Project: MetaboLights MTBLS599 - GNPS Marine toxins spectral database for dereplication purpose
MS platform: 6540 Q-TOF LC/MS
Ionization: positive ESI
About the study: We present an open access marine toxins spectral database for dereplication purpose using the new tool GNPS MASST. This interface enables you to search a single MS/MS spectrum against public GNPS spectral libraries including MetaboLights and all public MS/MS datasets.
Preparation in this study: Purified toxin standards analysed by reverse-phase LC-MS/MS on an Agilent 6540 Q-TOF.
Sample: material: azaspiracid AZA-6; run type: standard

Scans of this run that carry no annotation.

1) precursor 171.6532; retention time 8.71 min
60.080; 497 / 62.928; 999 / 64.927; 465 / 67.054; 214 / 69.070; 188 / 70.065; 181 / 71.085; 275 / 73.028; 153 / 77.038; 197 / 81.069; 196 / 87.044; 155 / 89.059; 570 / 91.053; 169 / 95.085; 204

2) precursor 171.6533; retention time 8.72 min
60.080; 531 / 62.929; 999 / 64.926; 405 / 67.054; 203 / 69.070; 230 / 71.085; 271 / 73.028; 160 / 77.038; 194 / 81.069; 208 / 87.044; 161 / 89.059; 678 / 91.054; 179 / 95.084; 217 / 133.086; 182

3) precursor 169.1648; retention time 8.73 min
60.080; 528 / 62.929; 999 / 64.927; 402 / 67.053; 162 / 69.069; 141 / 70.065; 130 / 71.085; 244 / 77.038; 153 / 81.069; 162 / 87.044; 161 / 89.059; 614 / 91.054; 153 / 95.085; 169 / 133.085; 178

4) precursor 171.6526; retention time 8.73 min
60.081; 447 / 62.928; 999 / 64.927; 408 / 67.053; 162 / 69.069; 139 / 70.065; 139 / 71.085; 150 / 73.028; 120 / 79.054; 115 / 87.043; 130 / 89.059; 553 / 91.053; 160 / 95.085; 154 / 133.087; 117

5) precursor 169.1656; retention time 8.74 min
60.080; 342 / 62.929; 999 / 64.927; 342 / 67.054; 124 / 69.070; 124 / 71.049; 119 / 71.085; 245 / 73.028; 128 / 77.038; 165 / 81.069; 148 / 87.043; 125 / 89.059; 438 / 95.085; 119 / 133.084; 128

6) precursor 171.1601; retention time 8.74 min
60.081; 381 / 62.928; 999 / 64.926; 447 / 67.053; 218 / 69.069; 173 / 70.065; 120 / 71.085; 169 / 72.936; 123 / 73.028; 145 / 77.037; 120 / 81.069; 156 / 87.043; 135 / 89.060; 510 / 91.054; 131

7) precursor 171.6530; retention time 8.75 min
60.080; 280 / 62.929; 999 / 64.927; 388 / 67.054; 134 / 69.070; 99 / 70.065; 135 / 71.085; 154 / 72.936; 150 / 73.028; 118 / 77.038; 129 / 81.069; 132 / 87.043; 101 / 89.059; 399 / 133.085; 148

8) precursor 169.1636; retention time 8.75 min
60.081; 281 / 62.929; 999 / 64.927; 377 / 65.038; 107 / 67.053; 112 / 69.070; 115 / 70.065; 119 / 71.085; 114 / 72.936; 126 / 77.038; 131 / 81.069; 131 / 87.043; 110 / 89.059; 436 / 91.054; 133

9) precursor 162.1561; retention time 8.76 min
60.080; 309 / 62.928; 999 / 64.927; 441 / 67.054; 115 / 69.070; 105 / 71.085; 96 / 72.937; 137 / 77.038; 109 / 81.069; 123 / 87.043; 104 / 89.059; 442 / 91.054; 117 / 95.085; 110 / 133.086; 110

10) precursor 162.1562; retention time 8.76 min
60.081; 228 / 62.928; 999 / 64.927; 408 / 67.053; 121 / 69.070; 129 / 71.085; 168 / 72.937; 144 / 73.028; 97 / 77.038; 159 / 81.069; 94 / 87.043; 117 / 89.059; 400 / 91.054; 100 / 133.085; 140

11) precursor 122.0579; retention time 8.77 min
60.080; 218 / 62.929; 999 / 64.927; 380 / 67.054; 133 / 69.070; 116 / 71.085; 92 / 72.936; 147 / 73.028; 123 / 77.038; 103 / 79.054; 114 / 81.070; 95 / 89.059; 445 / 91.053; 84 / 95.085; 100

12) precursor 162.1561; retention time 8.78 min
60.081; 189 / 62.929; 999 / 64.927; 387 / 69.069; 74 / 70.065; 101 / 71.085; 98 / 72.936; 188 / 73.028; 108 / 77.039; 98 / 81.069; 81 / 87.043; 89 / 89.059; 409 / 91.053; 91 / 133.085; 94

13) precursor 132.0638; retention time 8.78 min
60.080; 101 / 62.928; 999 / 64.927; 380 / 67.054; 88 / 69.069; 84 / 71.085; 82 / 71.929; 70 / 72.937; 195 / 73.027; 82 / 77.038; 108 / 79.054; 89 / 81.068; 81 / 87.043; 101 / 89.059; 353

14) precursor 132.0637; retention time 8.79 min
60.080; 123 / 62.929; 999 / 64.926; 371 / 67.054; 94 / 70.065; 92 / 71.049; 74 / 71.085; 83 / 72.937; 179 / 73.028; 145 / 77.038; 101 / 81.069; 83 / 87.043; 130 / 89.059; 375 / 91.053; 80

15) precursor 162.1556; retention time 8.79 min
60.080; 147 / 62.929; 999 / 64.927; 400 / 67.053; 69 / 69.069; 66 / 70.065; 68 / 71.086; 72 / 72.937; 176 / 73.028; 129 / 77.038; 121 / 87.043; 99 / 89.059; 361 / 91.054; 105 / 133.085; 105

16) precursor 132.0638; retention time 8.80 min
60.081; 131 / 62.929; 999 / 64.927; 463 / 67.054; 93 / 70.064; 66 / 71.085; 77 / 71.929; 71 / 72.937; 251 / 73.028; 92 / 77.039; 121 / 81.070; 78 / 84.959; 78 / 87.043; 111 / 89.059; 375

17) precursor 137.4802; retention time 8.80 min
60.081; 104 / 62.928; 999 / 64.927; 458 / 67.054; 81 / 71.085; 70 / 71.928; 113 / 72.936; 261 / 73.028; 82 / 77.038; 97 / 79.053; 80 / 87.044; 131 / 89.059; 346 / 91.054; 81 / 133.085; 145

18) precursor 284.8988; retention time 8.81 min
60.080; 95 / 62.929; 999 / 64.926; 396 / 69.069; 59 / 71.929; 63 / 72.936; 216 / 73.028; 63 / 77.039; 80 / 81.069; 63 / 84.959; 81 / 87.044; 94 / 89.059; 386 / 128.871; 61 / 133.085; 87

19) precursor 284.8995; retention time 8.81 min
60.080; 105 / 62.929; 999 / 64.927; 395 / 67.054; 82 / 71.929; 85 / 72.937; 282 / 73.028; 110 / 77.038; 85 / 84.959; 106 / 87.043; 108 / 89.059; 361 / 91.054; 94 / 128.872; 78 / 133.085; 94

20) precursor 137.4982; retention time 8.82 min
60.081; 111 / 62.928; 999 / 64.927; 469 / 67.053; 94 / 71.084; 66 / 71.929; 114 / 72.937; 282 / 73.028; 80 / 77.038; 116 / 83.085; 65 / 84.959; 139 / 87.043; 162 / 89.059; 383 / 133.085; 105

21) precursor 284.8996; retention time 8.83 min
60.080; 66 / 62.929; 999 / 64.927; 366 / 67.053; 67 / 69.070; 60 / 71.085; 64 / 71.929; 101 / 72.936; 280 / 73.028; 91 / 77.038; 115 / 84.959; 116 / 87.043; 96 / 89.059; 383 / 133.086; 88

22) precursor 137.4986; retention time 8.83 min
62.928; 999 / 64.927; 460 / 69.069; 84 / 70.065; 82 / 71.929; 110 / 72.937; 282 / 73.028; 121 / 77.038; 100 / 84.959; 193 / 87.044; 117 / 89.059; 391 / 91.053; 98 / 128.871; 73 / 133.085; 141

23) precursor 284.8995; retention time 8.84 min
62.929; 999 / 64.927; 411 / 65.038; 65 / 67.053; 78 / 71.929; 87 / 72.937; 312 / 73.028; 99 / 77.038; 106 / 81.069; 63 / 84.959; 189 / 87.044; 106 / 89.059; 367 / 128.872; 80 / 133.085; 95

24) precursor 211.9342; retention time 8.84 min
60.080; 68 / 62.929; 999 / 64.927; 386 / 71.929; 95 / 72.936; 228 / 73.028; 88 / 77.038; 88 / 84.959; 115 / 87.044; 109 / 89.059; 285 / 91.053; 55 / 95.084; 58 / 128.872; 63 / 133.085; 91

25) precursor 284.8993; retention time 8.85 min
60.080; 86 / 62.928; 999 / 64.927; 401 / 69.069; 75 / 70.065; 72 / 71.928; 119 / 72.936; 274 / 73.028; 113 / 77.038; 103 / 84.959; 145 / 87.043; 121 / 89.059; 345 / 128.872; 68 / 133.084; 118

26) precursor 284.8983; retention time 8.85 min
60.081; 71 / 62.929; 999 / 64.927; 364 / 71.928; 96 / 72.936; 360 / 73.029; 110 / 77.038; 99 / 84.959; 166 / 87.044; 107 / 89.059; 405 / 91.053; 68 / 128.871; 86 / 133.085; 115 / 156.889; 69

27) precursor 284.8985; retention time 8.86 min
60.081; 74 / 62.929; 999 / 64.927; 343 / 70.065; 75 / 71.929; 97 / 72.936; 264 / 73.028; 112 / 77.038; 75 / 84.958; 190 / 87.044; 130 / 89.059; 362 / 128.871; 76 / 133.085; 119 / 214.915; 72

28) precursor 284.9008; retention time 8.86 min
62.929; 999 / 64.927; 474 / 70.064; 77 / 71.929; 105 / 72.936; 315 / 73.028; 114 / 77.038; 98 / 84.959; 128 / 87.043; 112 / 89.059; 298 / 91.054; 79 / 128.871; 69 / 133.086; 103 / 214.916; 101

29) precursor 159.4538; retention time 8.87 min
60.080; 57 / 62.928; 999 / 64.926; 367 / 67.054; 79 / 71.928; 116 / 72.936; 240 / 73.027; 101 / 77.038; 104 / 81.069; 57 / 84.959; 156 / 87.043; 93 / 89.059; 350 / 91.053; 74 / 133.085; 104

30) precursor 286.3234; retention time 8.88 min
62.929; 999 / 64.926; 402 / 67.053; 64 / 71.929; 119 / 72.937; 300 / 73.028; 111 / 77.038; 80 / 84.959; 188 / 87.043; 83 / 89.059; 307 / 91.053; 64 / 128.870; 74 / 133.085; 116 / 214.916; 67

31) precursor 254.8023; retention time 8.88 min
62.929; 999 / 64.927; 421 / 71.929; 99 / 72.936; 262 / 73.028; 97 / 73.064; 57 / 77.038; 75 / 84.959; 177 / 87.043; 104 / 89.059; 330 / 91.054; 66 / 128.871; 64 / 133.086; 98 / 214.916; 95

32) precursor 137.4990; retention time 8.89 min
60.081; 65 / 62.928; 999 / 64.927; 458 / 67.053; 94 / 71.929; 130 / 72.937; 264 / 73.028; 92 / 77.038; 108 / 80.054; 115 / 81.069; 80 / 84.959; 155 / 87.044; 107 / 89.059; 359 / 133.086; 87

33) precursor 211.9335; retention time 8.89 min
62.928; 999 / 64.927; 479 / 67.053; 98 / 71.929; 97 / 72.937; 220 / 73.028; 99 / 77.038; 90 / 80.053; 72 / 81.069; 63 / 84.959; 189 / 87.043; 97 / 89.059; 320 / 91.054; 77 / 133.086; 80

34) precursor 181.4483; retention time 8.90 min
62.929; 999 / 64.927; 342 / 70.064; 65 / 71.929; 93 / 72.937; 240 / 73.028; 66 / 77.037; 86 / 79.054; 76 / 84.959; 227 / 87.043; 87 / 89.059; 326 / 91.053; 65 / 102.067; 73 / 133.084; 90

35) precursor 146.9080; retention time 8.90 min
62.929; 999 / 64.927; 386 / 70.065; 61 / 71.929; 124 / 72.936; 234 / 73.028; 113 / 77.038; 113 / 79.053; 61 / 84.959; 150 / 87.043; 139 / 89.059; 340 / 91.053; 82 / 128.870; 66 / 133.085; 108

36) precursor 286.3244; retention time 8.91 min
62.929; 999 / 64.927; 350 / 67.054; 64 / 70.063; 54 / 71.928; 83 / 72.936; 235 / 73.027; 71 / 77.038; 125 / 80.051; 75 / 84.959; 175 / 87.044; 101 / 89.059; 245 / 91.054; 65 / 214.917; 54

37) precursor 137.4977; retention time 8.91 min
62.928; 999 / 64.927; 393 / 67.054; 81 / 70.065; 54 / 71.928; 93 / 72.937; 239 / 73.028; 102 / 77.038; 98 / 84.959; 145 / 87.044; 113 / 89.059; 317 / 91.053; 92 / 112.899; 53 / 133.085; 75

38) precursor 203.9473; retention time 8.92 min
62.928; 999 / 64.926; 428 / 67.054; 102 / 71.928; 83 / 72.937; 295 / 73.028; 99 / 77.038; 124 / 81.069; 61 / 84.959; 152 / 87.043; 126 / 89.059; 264 / 91.053; 82 / 133.085; 101 / 156.887; 67

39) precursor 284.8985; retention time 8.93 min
62.929; 999 / 64.927; 334 / 65.038; 57 / 67.054; 73 / 71.929; 57 / 72.936; 184 / 73.028; 101 / 77.037; 107 / 84.959; 181 / 87.044; 87 / 89.059; 250 / 91.054; 71 / 133.084; 55 / 156.889; 71

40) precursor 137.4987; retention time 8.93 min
62.929; 999 / 64.926; 457 / 65.038; 58 / 70.065; 69 / 71.929; 72 / 72.937; 243 / 73.028; 104 / 77.038; 110 / 79.054; 73 / 80.054; 55 / 84.959; 177 / 87.043; 91 / 89.059; 253 / 133.084; 59

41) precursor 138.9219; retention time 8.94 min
62.929; 999 / 64.926; 406 / 67.053; 72 / 70.065; 59 / 71.085; 56 / 71.929; 75 / 72.936; 210 / 77.038; 117 / 80.054; 53 / 84.960; 170 / 87.043; 75 / 89.059; 220 / 91.054; 79 / 133.084; 58

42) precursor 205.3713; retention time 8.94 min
62.928; 999 / 64.926; 362 / 70.065; 69 / 71.929; 59 / 72.937; 209 / 73.027; 75 / 77.038; 113 / 79.054; 61 / 80.053; 52 / 84.959; 164 / 87.043; 78 / 89.059; 219 / 91.053; 61 / 133.083; 58

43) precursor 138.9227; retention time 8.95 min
62.928; 999 / 64.927; 432 / 67.053; 81 / 70.064; 51 / 71.929; 75 / 72.937; 184 / 77.037; 92 / 79.053; 54 / 84.959; 134 / 87.043; 127 / 89.059; 208 / 91.053; 78 / 128.871; 55 / 133.085; 61

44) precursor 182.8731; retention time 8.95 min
62.928; 999 / 64.927; 373 / 67.054; 55 / 70.064; 70 / 71.929; 82 / 72.936; 201 / 73.027; 54 / 77.038; 92 / 79.054; 62 / 84.959; 124 / 87.044; 84 / 89.059; 257 / 128.870; 51 / 133.086; 86

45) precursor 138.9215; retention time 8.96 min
62.928; 999 / 64.927; 488 / 70.065; 56 / 71.929; 75 / 72.936; 197 / 73.028; 57 / 77.038; 106 / 80.050; 52 / 84.959; 131 / 87.043; 111 / 89.059; 198 / 91.054; 79 / 128.871; 54 / 133.086; 51

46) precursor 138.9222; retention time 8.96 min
62.929; 999 / 64.927; 395 / 67.053; 49 / 71.929; 125 / 72.936; 139 / 73.028; 89 / 77.037; 105 / 79.053; 79 / 80.053; 49 / 84.960; 126 / 87.044; 65 / 89.059; 149 / 91.054; 81 / 112.899; 49

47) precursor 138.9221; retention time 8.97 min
62.928; 999 / 64.927; 436 / 70.064; 51 / 71.928; 72 / 72.936; 195 / 73.028; 48 / 77.038; 118 / 79.053; 74 / 84.958; 86 / 87.043; 45 / 89.059; 214 / 91.054; 95 / 112.899; 42 / 133.086; 55

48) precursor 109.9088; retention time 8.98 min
62.928; 999 / 64.927; 419 / 65.039; 57 / 67.054; 52 / 70.064; 67 / 71.929; 81 / 72.937; 205 / 73.028; 49 / 77.038; 129 / 79.053; 48 / 84.959; 79 / 87.043; 70 / 89.059; 182 / 91.053; 60

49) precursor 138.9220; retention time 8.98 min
62.928; 999 / 64.926; 516 / 67.054; 53 / 70.065; 62 / 71.927; 72 / 72.937; 183 / 73.028; 75 / 77.038; 123 / 79.054; 65 / 84.958; 107 / 87.044; 109 / 89.059; 176 / 91.054; 88 / 105.069; 53

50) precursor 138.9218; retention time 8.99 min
62.928; 999 / 64.927; 393 / 65.039; 62 / 67.053; 46 / 71.929; 71 / 72.936; 157 / 73.028; 61 / 77.038; 95 / 79.054; 74 / 80.051; 56 / 84.959; 76 / 87.044; 60 / 89.059; 116 / 91.054; 82

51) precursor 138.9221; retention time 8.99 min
62.928; 999 / 64.927; 486 / 67.055; 58 / 70.065; 52 / 71.929; 87 / 72.936; 184 / 73.027; 62 / 77.038; 157 / 78.042; 42 / 79.053; 60 / 84.960; 119 / 87.043; 61 / 89.059; 161 / 91.053; 78

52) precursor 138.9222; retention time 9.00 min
62.928; 999 / 64.927; 361 / 67.054; 41 / 70.064; 40 / 71.928; 64 / 72.936; 130 / 73.028; 67 / 77.038; 117 / 79.053; 48 / 81.069; 51 / 84.958; 69 / 87.043; 69 / 89.059; 143 / 91.053; 44

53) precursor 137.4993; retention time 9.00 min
62.929; 999 / 64.926; 344 / 67.053; 66 / 69.068; 49 / 71.929; 69 / 72.936; 138 / 73.028; 40 / 77.038; 124 / 79.053; 53 / 84.959; 76 / 87.042; 50 / 89.059; 143 / 91.053; 58 / 133.085; 44

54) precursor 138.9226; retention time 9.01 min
62.929; 999 / 64.927; 395 / 67.053; 48 / 71.929; 82 / 72.936; 154 / 73.028; 46 / 77.038; 104 / 79.054; 48 / 81.070; 46 / 84.959; 121 / 87.044; 45 / 89.060; 155 / 91.053; 51 / 133.085; 62

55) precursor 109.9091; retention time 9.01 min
62.929; 999 / 64.927; 443 / 67.054; 56 / 71.929; 69 / 72.936; 121 / 73.028; 50 / 77.038; 119 / 79.054; 51 / 84.959; 97 / 87.043; 56 / 89.059; 141 / 91.054; 86 / 93.069; 37 / 94.066; 42

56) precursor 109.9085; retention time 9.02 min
62.929; 999 / 64.927; 386 / 65.037; 46 / 67.053; 37 / 69.069; 46 / 70.065; 35 / 71.929; 77 / 72.937; 154 / 73.028; 34 / 77.038; 89 / 79.054; 43 / 80.051; 33 / 84.959; 71 / 89.059; 94

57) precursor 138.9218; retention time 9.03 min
62.928; 999 / 64.926; 432 / 65.037; 55 / 67.053; 40 / 70.064; 65 / 71.928; 67 / 72.937; 136 / 73.028; 54 / 77.039; 132 / 79.054; 76 / 84.959; 70 / 89.059; 111 / 90.976; 45 / 91.055; 58

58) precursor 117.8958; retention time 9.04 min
62.929; 999 / 64.927; 422 / 65.038; 51 / 67.054; 65 / 67.934; 38 / 69.070; 55 / 70.063; 39 / 71.929; 72 / 72.936; 155 / 77.038; 148 / 79.053; 87 / 84.959; 92 / 89.059; 133 / 91.053; 80

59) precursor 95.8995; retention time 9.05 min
62.928; 999 / 64.927; 401 / 65.038; 49 / 67.054; 61 / 70.064; 57 / 71.929; 82 / 72.937; 167 / 73.028; 39 / 77.038; 167 / 79.053; 78 / 81.068; 37 / 84.959; 73 / 89.059; 93 / 91.054; 71

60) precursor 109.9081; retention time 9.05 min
62.928; 999 / 64.927; 398 / 65.038; 63 / 67.053; 62 / 69.069; 49 / 71.929; 62 / 72.936; 114 / 77.038; 141 / 79.054; 43 / 80.053; 52 / 84.959; 60 / 89.059; 81 / 90.976; 68 / 91.054; 52

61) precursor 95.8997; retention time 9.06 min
62.928; 999 / 64.927; 411 / 65.037; 35 / 67.053; 59 / 71.929; 89 / 72.936; 90 / 73.028; 46 / 77.038; 150 / 79.053; 55 / 84.959; 66 / 87.041; 40 / 89.060; 118 / 90.976; 37 / 91.054; 51

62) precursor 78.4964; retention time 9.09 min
62.928; 999 / 64.926; 406 / 67.053; 50 / 70.065; 57 / 71.929; 43 / 72.936; 97 / 73.028; 46

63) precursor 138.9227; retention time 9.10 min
62.929; 999 / 64.926; 396 / 67.933; 41 / 70.064; 48 / 71.929; 35 / 72.936; 110 / 77.038; 106 / 79.053; 75 / 84.959; 58 / 89.059; 45 / 90.976; 52 / 91.053; 49 / 93.068; 40 / 128.872; 37

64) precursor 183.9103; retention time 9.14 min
62.929; 999 / 64.927; 480 / 65.038; 45 / 67.053; 63 / 69.069; 45 / 71.928; 55 / 72.937; 133 / 77.037; 103 / 79.054; 64 / 80.048; 46 / 84.958; 53 / 89.059; 52 / 90.975; 68 / 91.054; 73

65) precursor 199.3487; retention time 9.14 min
62.928; 999 / 64.926; 417 / 65.038; 56 / 67.053; 45 / 71.928; 76 / 72.936; 126 / 77.038; 135 / 79.054; 58 / 84.959; 78 / 89.060; 45 / 90.976; 60 / 91.053; 94 / 93.056; 46

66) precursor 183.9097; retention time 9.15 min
62.928; 999 / 64.927; 393 / 69.033; 43 / 71.929; 50 / 72.936; 116 / 77.038; 115 / 79.054; 43 / 84.959; 54 / 87.044; 47 / 89.060; 54 / 90.975; 75 / 91.054; 67 / 128.871; 37

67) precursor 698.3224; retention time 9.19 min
62.928; 999 / 64.927; 412 / 67.053; 60 / 71.929; 68 / 72.936; 124 / 77.038; 98 / 79.054; 57 / 89.060; 47 / 90.975; 68 / 91.054; 46 / 236.904; 51 / 252.950; 60 / 268.924; 56

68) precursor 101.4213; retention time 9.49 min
62.929; 999 / 64.927; 379 / 65.038; 49 / 67.054; 47 / 72.936; 87 / 77.038; 142 / 79.053; 76 / 84.959; 49 / 89.060; 47 / 90.975; 74 / 91.054; 57

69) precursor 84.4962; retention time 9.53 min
62.929; 999 / 64.927; 543 / 65.039; 54 / 71.929; 86 / 72.936; 93 / 77.038; 129 / 79.053; 57 / 81.069; 52

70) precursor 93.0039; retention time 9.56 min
62.928; 999 / 64.927; 423 / 71.930; 58 / 77.038; 175 / 79.054; 51 / 90.976; 95 / 91.051; 61

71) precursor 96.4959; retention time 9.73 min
62.929; 999 / 64.927; 389 / 72.936; 54 / 77.038; 173 / 79.054; 78 / 90.976; 50 / 91.053; 75

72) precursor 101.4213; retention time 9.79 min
62.929; 999 / 64.926; 343 / 65.037; 49 / 71.928; 54 / 72.936; 51 / 77.038; 177 / 79.054; 86 / 82.067; 46 / 90.975; 95 / 91.053; 72

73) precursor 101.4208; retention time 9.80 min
62.928; 999 / 64.927; 411 / 65.038; 56 / 67.053; 78 / 71.929; 47 / 72.937; 75 / 77.038; 145 / 79.053; 51 / 89.059; 66 / 90.976; 113 / 91.053; 99 / 92.048; 41

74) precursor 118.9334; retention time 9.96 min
62.929; 999 / 64.927; 417 / 65.037; 72 / 67.052; 60 / 67.934; 46 / 72.937; 54 / 77.039; 153 / 79.053; 79 / 81.070; 47 / 90.976; 68 / 91.054; 84 / 105.070; 52

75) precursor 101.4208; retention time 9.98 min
62.929; 999 / 64.927; 342 / 65.038; 54 / 72.936; 55 / 77.039; 181 / 79.054; 73 / 89.060; 68 / 90.976; 89 / 91.053; 90

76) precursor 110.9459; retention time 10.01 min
62.929; 999 / 64.927; 586 / 65.038; 71 / 67.054; 100 / 72.936; 87 / 77.038; 180 / 79.053; 93 / 90.977; 101 / 91.053; 140
